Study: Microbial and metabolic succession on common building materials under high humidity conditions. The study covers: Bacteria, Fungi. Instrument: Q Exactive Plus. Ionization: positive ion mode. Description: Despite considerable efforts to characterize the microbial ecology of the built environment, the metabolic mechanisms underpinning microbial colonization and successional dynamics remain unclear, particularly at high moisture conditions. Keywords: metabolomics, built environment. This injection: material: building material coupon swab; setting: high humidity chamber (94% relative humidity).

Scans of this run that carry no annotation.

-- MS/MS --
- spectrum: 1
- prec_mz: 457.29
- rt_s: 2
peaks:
59.0328(15)
61.0120(4)
75.0278(30)
89.0435(100)
107.0540(58)
121.0666(3)
131.0905(82)
149.0469(47)
163.0624(61)
167.0580(3)
181.0738(4)
286.2246(3)
328.2660(12)
455.5037(3)

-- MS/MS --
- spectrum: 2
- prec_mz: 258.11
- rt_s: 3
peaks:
57.0715(4)
72.8797(3)
75.0278(100)
81.0790(4)
93.0382(22)
98.0984(5)
126.1625(3)
126.9104(3)
149.0466(6)

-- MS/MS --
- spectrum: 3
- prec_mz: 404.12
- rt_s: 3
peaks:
149.0470(100)
150.0471(35)
151.0261(68)
151.0443(16)
152.0268(17)
153.0231(6)
167.0580(5)
193.8054(4)
231.2138(4)
236.8017(4)
314.3104(4)
360.2421(30)
361.2424(31)
362.2437(8)

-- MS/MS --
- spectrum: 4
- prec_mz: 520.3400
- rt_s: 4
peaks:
73.0484(7)
74.0982(45)
75.0278(80)
83.0872(34)
93.0383(7)
100.1139(100)
149.0471(40)
151.0265(27)
167.0577(9)
209.0150(8)
225.0458(23)
328.2722(8)
494.7939(7)
502.4238(7)

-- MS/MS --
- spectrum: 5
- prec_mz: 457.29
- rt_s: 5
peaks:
59.0329(17)
61.0122(3)
75.0278(29)
77.0433(2)
89.0435(100)
107.0541(53)
131.0905(88)
149.0468(50)
163.0625(64)
167.0586(3)
181.0741(7)
315.1831(3)
328.2690(16)

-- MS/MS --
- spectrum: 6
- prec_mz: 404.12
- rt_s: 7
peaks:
94.0076(2)
94.0964(2)
149.0469(100)
150.0461(24)
151.0261(73)
151.0442(11)
152.0267(14)
153.0227(13)
167.0583(12)
169.0372(9)
360.2408(20)
361.2443(22)
362.2397(4)

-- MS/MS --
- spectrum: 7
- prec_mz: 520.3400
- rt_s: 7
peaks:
55.0558(6)
73.0485(7)
74.0982(50)
75.0278(77)
83.0873(24)
93.0385(15)
100.1139(100)
149.0470(41)
151.0266(19)
151.0441(7)
209.0146(18)
225.0452(10)
328.2705(8)
360.2449(7)

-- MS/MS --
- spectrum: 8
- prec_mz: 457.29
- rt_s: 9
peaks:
57.0714(2)
59.0328(15)
61.0119(6)
75.0278(32)
89.0435(100)
107.0541(61)
131.0905(81)
149.0468(49)
163.0625(69)
167.0579(5)
181.0737(9)
286.2223(2)
328.2697(14)
342.2838(2)

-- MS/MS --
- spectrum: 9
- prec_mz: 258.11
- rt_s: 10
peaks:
75.0277(100)
93.0386(8)
98.0985(6)
165.7984(6)
167.9408(6)
181.8022(7)

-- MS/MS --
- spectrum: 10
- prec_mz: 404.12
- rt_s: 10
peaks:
89.9739(3)
113.8754(3)
149.0469(100)
150.0461(33)
151.0265(36)
151.0438(14)
152.0262(7)
153.0225(3)
167.0581(6)
169.0381(3)
193.8192(3)
360.2420(31)
361.2437(45)
362.2408(14)

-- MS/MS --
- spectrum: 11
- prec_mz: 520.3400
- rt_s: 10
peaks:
74.0980(43)
75.0277(86)
83.0873(31)
100.1139(100)
113.8731(7)
117.0747(7)
149.0469(46)
151.0264(28)
151.0439(10)
223.0653(7)
225.0450(21)
227.0245(7)
304.2317(8)
328.2721(23)

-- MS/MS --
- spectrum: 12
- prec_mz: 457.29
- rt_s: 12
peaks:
59.0328(18)
61.0120(6)
75.0278(28)
89.0435(100)
107.0540(53)
131.0905(81)
149.0468(48)
163.0626(69)
167.0578(6)
181.0739(6)
286.2251(3)
328.2693(16)
